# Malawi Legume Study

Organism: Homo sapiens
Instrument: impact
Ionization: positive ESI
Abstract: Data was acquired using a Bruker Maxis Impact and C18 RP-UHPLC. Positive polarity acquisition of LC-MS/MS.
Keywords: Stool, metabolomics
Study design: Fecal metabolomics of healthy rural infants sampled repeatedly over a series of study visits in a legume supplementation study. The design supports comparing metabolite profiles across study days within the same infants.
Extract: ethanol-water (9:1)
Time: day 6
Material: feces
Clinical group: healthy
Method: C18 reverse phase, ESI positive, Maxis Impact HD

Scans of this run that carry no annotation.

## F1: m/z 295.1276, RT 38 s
mass/charge:
86.090 104.058 117.996 120.081 121.070 130.049 139.009 158.918 162.092 164.018 168.064 180.101 187.145 189.010 192.949 198.057 200.940 204.943 226.044 229.964 232.090 237.114 238.026 264.073 270.019 279.191 280.132 295.131
Abundance:
7 5 4 100 4 6 5 5 4 6 5 4 5 5 8 4 6 4 5 5 5 12 6 7 4 5 5 36

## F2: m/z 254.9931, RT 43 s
mass/charge:
95.104 102.002 103.074 105.979 107.979 117.005 122.027 124.024 131.974 142.047 153.998 154.047 154.077 157.095 172.955 174.022 175.024 176.016 191.045 194.042 195.907 200.944 203.977 213.162 214.916 215.024 218.871 227.001 232.929 236.879 237.179 237.968 238.942 239.971 251.047 254.991
Abundance:
9 16 8 26 7 6 14 9 6 7 27 10 10 7 6 100 21 7 9 6 6 7 20 11 6 6 6 20 6 11 7 42 6 12 10 15

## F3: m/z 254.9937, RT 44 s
mass/charge:
105.979 117.996 120.995 136.969 137.951 148.918 153.999 155.025 166.932 170.055 173.009 174.022 176.012 176.911 177.019 183.978 192.071 201.944 203.976 204.985 219.947 221.949 227.002 231.929 232.922 237.964 238.968 239.140 239.958 246.981 247.972 250.938 251.944 252.947 254.990
Abundance:
38 10 6 6 6 7 22 12 5 8 7 100 7 7 8 8 7 9 7 15 5 5 13 9 6 28 7 6 10 6 6 5 6 7 50

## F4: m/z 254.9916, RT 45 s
mass/charge:
84.045 106.977 127.028 129.015 132.011 140.065 146.993 154.976 156.010 163.109 174.022 175.020 176.015 191.030 191.959 195.066 195.096 201.007 203.970 204.947 207.020 209.049 209.964 216.955 221.000 227.003 228.006 228.095 237.969 238.966 242.013 244.001 251.007
Abundance:
7 6 8 10 18 7 8 8 6 10 100 8 15 8 9 5 8 7 8 9 8 9 7 9 6 8 8 7 99 8 9 8 8

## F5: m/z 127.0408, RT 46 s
mass/charge:
84.960 102.971 116.998 120.980 127.039
Abundance:
21 11 3 11 100

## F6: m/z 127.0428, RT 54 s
mass/charge:
84.048 84.958 85.049 102.969 127.039
Abundance:
10 17 7 23 100

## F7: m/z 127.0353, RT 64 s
mass/charge:
84.960 102.970 117.550
Abundance:
100 80 48

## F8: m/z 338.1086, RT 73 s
mass/charge:
130.033 134.048 157.102 180.013 193.984 194.950 198.935 209.092 214.116 221.054 245.060 286.034 286.069 298.082 311.075 311.183 331.148 331.209 338.109
Abundance:
12 12 8 15 10 8 12 12 7 7 10 12 12 9 13 7 15 11 100

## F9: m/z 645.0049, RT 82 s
mass/charge:
135.006 175.089 204.988 240.024 279.152 282.940 308.875 342.820 349.176 355.090 398.906 428.431 428.837 440.956 454.538 455.310 464.906 476.657 479.474 497.035 499.305 532.171 552.910 555.925 606.104 608.913 622.043 643.270
Abundance:
53 42 44 42 49 47 49 56 40 42 58 65 56 49 74 93 74 81 77 86 70 58 40 72 58 44 100 42

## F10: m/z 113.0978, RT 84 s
mass/charge:
90.947 95.086 100.940 108.959 111.032 113.097
Abundance:
16 17 4 15 10 100

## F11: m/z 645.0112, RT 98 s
mass/charge:
241.875 264.999 269.108 304.902 313.163 320.966 331.215 337.110 345.059 373.000 392.868 408.041 412.323 453.982 485.370 496.921 539.997 558.872 563.718 564.128 588.678 614.768 632.235 641.123 645.013
Abundance:
100 74 71 51 54 66 51 51 66 57 63 74 89 66 71 49 49 74 100 91 54 83 46 80 69

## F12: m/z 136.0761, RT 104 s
mass/charge:
80.058 107.050 113.035 115.013 118.921 121.053 136.078
Abundance:
11 8 9 11 6 8 100

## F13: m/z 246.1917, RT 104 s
mass/charge:
77.069 86.096 87.100 112.989 115.980 116.045 124.082 125.089 131.003 132.087 132.104 149.014 175.117 176.937 180.984 181.017 199.093 199.173 201.110 202.137 204.995 217.123 219.022 221.967 221.997
Abundance:
10 100 6 6 6 5 5 5 8 5 7 6 6 7 5 6 7 11 7 5 5 6 6 6 5

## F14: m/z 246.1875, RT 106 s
mass/charge:
86.097 87.101 98.975 125.984 132.100 132.982 133.103 156.081 169.084 171.000 187.005 187.106 191.022 195.018 200.191 201.022 202.083 205.990 208.154 221.033 226.973
Abundance:
100 5 6 5 13 11 6 4 5 6 5 11 8 6 7 8 6 9 9 7 9

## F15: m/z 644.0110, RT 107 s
mass/charge:
80.949 154.057 204.099 231.095 267.859 303.886 336.888 340.876 392.476 395.952 417.733 421.431 436.821 463.066 486.415 489.800 491.567 501.006 525.522 558.194 559.849 567.793 568.768 589.427 605.024 610.090 617.705 622.999 632.915 644.013
Abundance:
6 5 7 8 8 4 7 6 7 6 6 6 6 5 8 5 13 4 4 5 5 6 4 8 8 7 4 5 6 100

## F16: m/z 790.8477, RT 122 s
mass/charge:
94.950 126.057 130.041 138.055 168.039 168.064 186.073 197.137 204.086 204.117 230.113 310.127 341.178 345.176 355.667 366.140 367.152 368.954 444.239 475.033 512.197 513.124 513.197 533.618 556.271 581.198 589.272 637.292 638.796 644.032 658.787 703.349 704.360 705.368 746.462 749.445
Abundance:
8 13 7 100 9 38 23 12 71 7 14 9 7 11 7 83 9 7 14 7 46 10 12 8 7 7 9 8 8 9 7 7 38 8 9 7

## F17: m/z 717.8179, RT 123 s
mass/charge:
91.038 126.057 136.077 138.055 168.067 169.133 186.076 197.129 204.087 205.089 206.091 226.122 230.112 233.126 261.124 360.193 364.654 366.063 366.142 367.141 368.147 433.253 462.251 507.814 555.765 556.276 569.221 589.304 590.296 608.669 637.786 675.209 704.271 704.361 705.364 717.809
Abundance:
4 17 5 73 47 5 19 4 82 11 8 5 5 5 5 5 4 5 100 15 8 4 4 4 6 6 7 7 7 4 5 5 4 21 11 8

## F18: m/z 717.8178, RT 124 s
mass/charge:
126.055 127.062 138.055 139.059 144.066 157.134 159.842 167.078 168.032 168.066 186.081 197.135 204.086 230.110 280.171 298.171 345.169 364.903 366.138 367.139 414.947 426.240 427.246 443.220 452.740 484.977 557.984 572.276 574.965 599.798 614.312 626.795 704.374 705.367 708.534 717.813
Abundance:
27 9 59 14 16 8 11 8 10 46 19 11 61 16 10 14 11 9 100 15 8 11 9 11 9 10 9 9 9 11 10 9 52 22 9 11

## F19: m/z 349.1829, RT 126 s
mass/charge:
84.079 99.987 116.082 129.104 132.101 133.029 141.117 143.111 159.078 161.093 171.112 173.128 178.995 182.079 185.090 192.062 218.937 224.027 257.125 272.171 276.901 283.013 283.228 292.122 296.934 297.153 303.965 306.380 309.005 332.178 342.714 342.966 343.194 345.123 349.185
Abundance:
7 4 6 5 5 4 5 5 4 4 5 5 3 5 8 4 9 3 3 4 5 4 5 5 7 3 4 5 4 5 4 4 3 4 100

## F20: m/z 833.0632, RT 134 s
mass/charge:
271.032 293.014 294.017 295.008 311.026 563.039 564.042 565.040
Abundance:
2 100 14 6 5 17 6 3

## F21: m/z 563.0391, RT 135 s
mass/charge:
156.011 271.033 293.014 294.016 295.011 311.027
Abundance:
2 8 100 20 12 10

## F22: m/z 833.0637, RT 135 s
mass/charge:
126.054 168.074 213.124 271.023 293.014 293.213 294.015 295.011 300.163 311.026 312.028 314.995 326.999 334.105 366.065 386.089 429.449 462.998 486.416 503.300 521.720 559.182 561.883 563.036 564.048 565.043 568.518 618.952 640.434 643.510 653.908 683.462 695.284 716.525 746.971 780.774
Abundance:
3 3 4 5 100 3 13 5 3 14 3 3 4 4 3 3 3 3 3 3 3 3 3 28 7 6 3 4 3 4 3 5 4 4 3 4

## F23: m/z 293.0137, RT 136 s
mass/charge:
84.078 86.097 116.029 129.106 137.002 148.986 176.010 198.872 202.125 203.018 204.982 230.976 232.148 233.092 247.055 249.918 258.936 259.042 280.130 282.073 283.052 284.053 293.010
Abundance:
9 8 5 16 9 5 7 9 8 6 6 8 5 8 8 6 7 5 8 8 7 6 100

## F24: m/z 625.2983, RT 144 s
mass/charge:
204.976 243.937 246.920 247.933 267.941 287.954 289.945 351.958 393.968 413.975 475.991 477.988 540.007 558.021 622.031 623.030
Abundance:
3 3 3 3 3 3 2 5 5 4 4 3 13 5 100 30

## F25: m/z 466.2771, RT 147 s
mass/charge:
86.095 125.004 133.971 143.123 148.116 183.146 186.084 187.144 197.129 199.106 201.125 211.139 234.146 256.128 261.168 276.170 312.199 313.158 326.164 328.050 329.090 342.172 364.196 397.473 401.212 401.874 413.040 415.749 416.766 417.684 418.302 420.439 421.186 423.074 455.282 466.280
Abundance:
27 8 7 11 11 9 8 8 12 19 7 12 8 7 8 10 9 11 14 7 8 8 10 9 7 7 8 18 8 7 7 9 8 10 12 100

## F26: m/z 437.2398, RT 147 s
mass/charge:
84.046 115.061 125.033 137.011 147.110 155.079 160.990 167.081 167.119 177.030 184.073 185.166 197.964 198.025 209.104 222.991 265.870 280.911 292.129 295.190 312.327 316.932 329.685 341.210 344.086 348.181 350.424 354.027 363.080 375.358 399.073 412.931 417.890 420.469 421.353 437.235
Abundance:
9 6 6 9 10 6 7 6 10 10 6 7 9 9 6 6 6 6 5 8 5 6 8 10 5 8 8 8 7 6 5 7 7 5 6 100

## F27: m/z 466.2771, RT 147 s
mass/charge:
144.065 147.118 171.114 173.096 175.086 183.150 199.106 211.148 215.141 217.016 219.133 234.143 245.073 256.130 257.124 284.197 300.171 302.102 302.175 330.892 340.058 361.697 369.212 371.431 387.661 393.739 399.751 415.762 416.258 427.794 434.296 447.202 449.255 455.160 464.242 466.277
Abundance:
6 6 12 4 5 7 5 5 6 6 5 6 6 9 5 5 5 5 6 5 6 5 6 6 6 5 6 15 11 5 6 5 5 5 5 100

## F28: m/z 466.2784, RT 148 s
mass/charge:
86.096 197.136 199.108 203.035 211.144 217.141 234.143 256.001 257.137 263.091 269.180 294.897 302.161 304.122 312.190 326.989 337.107 339.099 351.192 367.230 383.131 394.152 399.798 407.253 409.451 412.136 415.757 415.814 416.252 421.011 424.024 430.453 448.284 457.271 457.772 466.279
Abundance:
7 6 5 5 6 4 9 5 4 4 4 4 4 6 7 4 5 5 4 4 4 4 7 5 4 4 36 4 10 4 5 7 6 8 6 100

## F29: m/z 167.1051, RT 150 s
mass/charge:
82.028 84.959 85.957 102.971 120.081 123.030 124.993 125.985 134.054 136.031 137.030 141.046 143.997 144.963 149.035 152.982 155.033 158.986 160.989 162.007 167.106
Abundance:
2 45 2 15 4 3 3 8 4 2 3 2 14 2 2 3 4 3 3 4 100

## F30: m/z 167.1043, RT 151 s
mass/charge:
82.028 84.960 102.973 103.007 121.966 124.084 125.970 125.986 126.053 131.003 135.049 143.997 149.020 163.009 167.106
Abundance:
6 77 8 6 6 8 6 11 6 8 6 27 5 11 100

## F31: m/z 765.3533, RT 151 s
mass/charge:
159.119 177.105 217.100 236.952 274.026 277.119 310.059 319.141 350.015 361.325 376.034 388.218 392.918 412.745 418.161 424.186 461.252 462.241 490.236 531.530 544.939 572.797 576.219 599.570 602.715 603.295 612.252 613.813 641.498 648.195 650.734 662.062 720.203 743.727 747.319 765.345
Abundance:
11 13 19 8 9 16 12 19 8 9 8 10 8 10 9 9 14 10 9 10 8 8 13 9 11 17 16 10 9 11 10 9 8 8 10 100

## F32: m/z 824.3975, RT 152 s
mass/charge:
75.043 126.057 138.053 168.065 169.069 181.099 186.076 187.150 199.107 204.086 205.087 217.083 227.182 312.190 366.138 367.135 483.241 518.264 520.351 530.814 539.283 545.293 546.280 551.507 589.303 591.961 596.010 653.409 670.340 671.327 682.548 725.025 737.432 751.358 753.396 771.464
Abundance:
10 18 25 32 10 11 23 12 12 42 13 9 14 9 100 9 11 13 10 8 9 26 10 9 18 9 8 9 13 13 8 10 9 9 8 17

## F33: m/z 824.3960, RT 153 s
mass/charge:
74.956 85.028 126.055 138.056 144.062 149.143 168.065 171.115 181.098 186.076 204.088 294.162 366.143 367.146 389.928 508.988 512.207 540.957 545.206 545.293 546.292 547.294 557.030 581.362 598.151 661.332 670.327 670.840 687.314 716.370 719.933 742.862 751.361 752.360 771.457 772.463
Abundance:
6 5 14 56 13 6 38 12 16 8 39 6 100 29 8 8 10 8 6 36 9 6 6 8 7 6 7 9 6 6 6 6 7 5 6 7

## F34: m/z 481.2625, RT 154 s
mass/charge:
92.114 130.982 136.078 152.070 192.099 212.095 218.028 219.013 222.859 228.136 254.919 255.068 262.079 281.047 288.968 303.992 314.896 330.897 339.209 339.237 340.986 380.855 381.882 386.303 387.053 395.915 406.219 420.129 423.905 425.429 438.879 442.387 452.987 460.023 466.759 481.261
Abundance:
6 5 5 8 6 6 7 6 7 6 7 7 9 7 9 6 5 7 8 7 6 5 5 6 11 6 9 7 6 7 8 9 7 6 6 100

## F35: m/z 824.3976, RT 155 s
mass/charge:
75.043 126.058 138.056 168.066 169.070 181.096 186.076 198.003 199.184 204.088 211.046 216.096 294.173 330.180 366.138 425.279 462.851 485.972 493.348 512.207 513.202 534.342 542.481 545.299 545.521 546.309 577.239 589.309 590.829 621.225 670.362 727.334 751.373 754.427 771.470 772.461
Abundance:
13 14 52 56 14 12 22 7 19 66 7 7 8 7 100 7 8 7 9 39 11 7 7 49 8 9 7 26 7 7 15 10 22 9 28 7

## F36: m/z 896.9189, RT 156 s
mass/charge:
107.881 138.055 144.064 168.065 180.040 186.076 199.179 204.086 216.099 218.103 227.174 228.130 234.109 257.108 274.098 275.090 292.101 293.104 339.177 366.108 366.143 367.127 454.149 512.194 513.200 545.301 546.297 589.325 626.261 650.206 670.841 687.584 740.723 751.359 771.471 772.472
Abundance:
8 29 8 41 9 8 12 27 9 8 9 7 7 7 41 11 34 7 8 24 100 9 14 9 8 25 8 14 7 8 14 9 8 10 11 9

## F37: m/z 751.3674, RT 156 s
mass/charge:
126.056 138.055 139.061 144.063 168.066 181.100 182.104 186.075 187.140 199.109 204.087 215.141 216.101 217.080 228.774 229.123 294.180 297.032 366.138 370.083 381.230 389.404 407.268 426.217 476.239 478.183 528.258 545.291 546.298 549.068 575.826 585.732 670.331 671.348 671.855 672.203
Abundance:
16 92 21 11 76 9 6 32 9 14 100 9 8 11 9 15 12 7 80 8 7 8 10 10 8 8 7 83 33 7 7 8 11 13 8 11

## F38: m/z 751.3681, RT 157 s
mass/charge:
98.061 126.055 138.055 139.058 144.067 168.066 169.069 171.112 181.098 186.076 199.108 199.180 200.115 204.088 205.088 234.109 284.197 294.179 312.189 329.171 347.195 366.139 367.143 368.148 369.147 407.163 426.238 528.191 545.297 546.296 569.225 589.303 590.308 670.334 670.849 751.368
Abundance:
3 12 48 4 4 40 4 7 5 10 7 3 4 55 3 3 3 4 5 4 2 100 18 5 2 3 5 2 27 7 3 6 3 6 6 12

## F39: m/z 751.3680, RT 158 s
mass/charge:
85.028 96.043 126.054 127.043 138.056 139.058 140.057 144.066 168.065 169.068 171.113 181.098 186.076 199.109 199.187 204.087 205.090 217.081 234.104 294.177 312.191 324.227 366.089 366.139 367.141 368.147 425.283 426.249 528.270 545.291 546.297 589.313 670.343 670.843 731.280 751.364
Abundance:
2 3 6 3 49 7 4 7 48 4 7 7 12 8 4 69 6 3 6 8 6 4 5 100 22 6 5 3 3 32 11 6 10 9 2 9

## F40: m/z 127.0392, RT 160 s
mass/charge:
84.962 97.987 99.042 102.973 120.981 127.038
Abundance:
33 4 5 4 10 100
